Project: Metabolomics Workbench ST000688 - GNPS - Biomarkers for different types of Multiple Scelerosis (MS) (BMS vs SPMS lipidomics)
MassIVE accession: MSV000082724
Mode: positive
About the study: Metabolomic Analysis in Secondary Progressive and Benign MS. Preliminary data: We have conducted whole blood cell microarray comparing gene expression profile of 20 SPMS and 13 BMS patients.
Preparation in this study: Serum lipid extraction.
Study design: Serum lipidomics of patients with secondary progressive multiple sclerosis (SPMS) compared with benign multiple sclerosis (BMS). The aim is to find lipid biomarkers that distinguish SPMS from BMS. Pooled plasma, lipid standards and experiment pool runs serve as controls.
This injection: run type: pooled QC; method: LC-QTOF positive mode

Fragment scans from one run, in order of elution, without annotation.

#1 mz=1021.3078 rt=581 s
strong (>30%): 1021.307 921.751 921.696
medium (5-30%): 1004.758 739.615 639.486 184.071 59.064
weak (<5%): 1018.434 986.774

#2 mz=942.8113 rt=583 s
strong (>30%): 925.727 647.502 645.486 623.502 621.486 597.487
medium (5-30%): 907.771 337.274 335.258 285.222

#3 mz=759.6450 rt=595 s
strong (>30%): 759.648 184.072
medium (5-30%): 185.075

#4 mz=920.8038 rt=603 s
strong (>30%): 623.503 575.503
medium (5-30%): 903.745 649.518 647.503 625.519 621.487 601.518 599.503 573.487

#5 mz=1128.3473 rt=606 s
strong (>30%): 429.090 355.071
medium (5-30%): 1111.295 503.109 415.039 369.123 341.019 295.104 281.053 221.085

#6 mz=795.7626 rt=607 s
strong (>30%): 578.521 550.490 524.474 522.459 521.456 496.443 495.441
medium (5-30%): 577.517 549.487 523.472

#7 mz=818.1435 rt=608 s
strong (>30%): 800.581 799.673 601.518 579.536 573.480 551.502 545.463 521.454 519.437 184.072

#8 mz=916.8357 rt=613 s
strong (>30%): 916.844 877.720
medium (5-30%): 612.607 605.549 597.479 575.501 264.267
weak (<5%): 621.484 599.498 88.112

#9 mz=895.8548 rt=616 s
strong (>30%): 623.506 551.501
medium (5-30%): 893.740 892.803 878.738 614.616 613.625 599.506 577.513 575.508

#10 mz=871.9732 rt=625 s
strong (>30%): 868.746 855.744 601.518 599.503 575.500 573.484
medium (5-30%): 577.513 551.500 264.268 262.253

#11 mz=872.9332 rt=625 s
strong (>30%): 855.743 599.502 575.501
medium (5-30%): 601.517 577.516 573.487 551.501
weak (<5%): 837.733 600.506 313.271

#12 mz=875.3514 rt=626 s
strong (>30%): 858.762 602.521 601.518 578.521 577.517 576.506 575.502
medium (5-30%): 604.536 603.533 263.236

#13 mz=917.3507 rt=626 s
strong (>30%): 917.344 613.891 612.884
medium (5-30%): 614.893 611.878
weak (<5%): 601.516

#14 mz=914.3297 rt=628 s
strong (>30%): 914.330 610.873
medium (5-30%): 896.877 617.551 615.535 612.886 611.880 609.868 601.519 592.538

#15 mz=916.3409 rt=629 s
strong (>30%): 916.342 612.885 611.879
medium (5-30%): 613.892
weak (<5%): 610.874

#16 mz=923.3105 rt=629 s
strong (>30%): 923.309
weak (<5%): 906.761 634.867 624.509 613.892 611.874 602.523 578.523 577.519

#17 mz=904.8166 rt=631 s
strong (>30%): 904.819
medium (5-30%): 894.761 887.794 605.539 604.535 603.529
weak (<5%): 607.553 606.544 602.519 601.515

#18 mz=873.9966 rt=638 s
strong (>30%): 870.764 603.533 601.516 600.506 591.535 577.517 576.505 575.502
medium (5-30%): 856.747 599.505

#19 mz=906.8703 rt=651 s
strong (>30%): 607.560 606.555 605.545 604.539
medium (5-30%): 633.581 632.570 609.573 608.570 603.536 577.519

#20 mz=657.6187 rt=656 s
strong (>30%): 657.613
medium (5-30%): 369.352 289.270
weak (<5%): 655.495 288.278 175.145 161.131 147.116 135.116

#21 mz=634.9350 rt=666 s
strong (>30%): 634.933
medium (5-30%): 509.850
weak (<5%): 632.887 618.436 552.858 535.828 149.022 123.120 111.125 85.104

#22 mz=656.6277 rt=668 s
strong (>30%): 369.351
medium (5-30%): 656.635
weak (<5%): 287.263

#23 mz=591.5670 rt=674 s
strong (>30%): 591.570
weak (<5%): 589.668 574.405 573.559 532.154 327.291 135.116 97.103 85.103 57.072

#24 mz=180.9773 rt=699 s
strong (>30%): 139.921 123.082 98.975
medium (5-30%): 140.001 124.111 123.044 121.120 77.040 71.953 61.067

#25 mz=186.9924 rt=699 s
strong (>30%): 186.993 169.965 127.955 104.992
medium (5-30%): 145.965 145.098 88.022

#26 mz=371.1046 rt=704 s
strong (>30%): 371.102 355.069 266.999 129.055
medium (5-30%): 285.011 281.050 250.967 162.136 147.065 73.048

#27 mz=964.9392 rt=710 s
strong (>30%): 964.927 691.658
medium (5-30%): 663.625 607.565 579.533 551.501
weak (<5%): 855.736 719.691 635.597 523.470

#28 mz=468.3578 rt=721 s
strong (>30%): 468.356
medium (5-30%): 425.338 202.059 188.042
weak (<5%): 453.329 451.362 327.191 257.114 189.051 159.040

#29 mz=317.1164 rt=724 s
strong (>30%): 317.114
medium (5-30%): 274.975 256.963
weak (<5%): 299.161 257.245 256.992 256.877 98.977 88.113 80.949

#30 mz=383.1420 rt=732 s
strong (>30%): 301.140
weak (<5%): 383.143
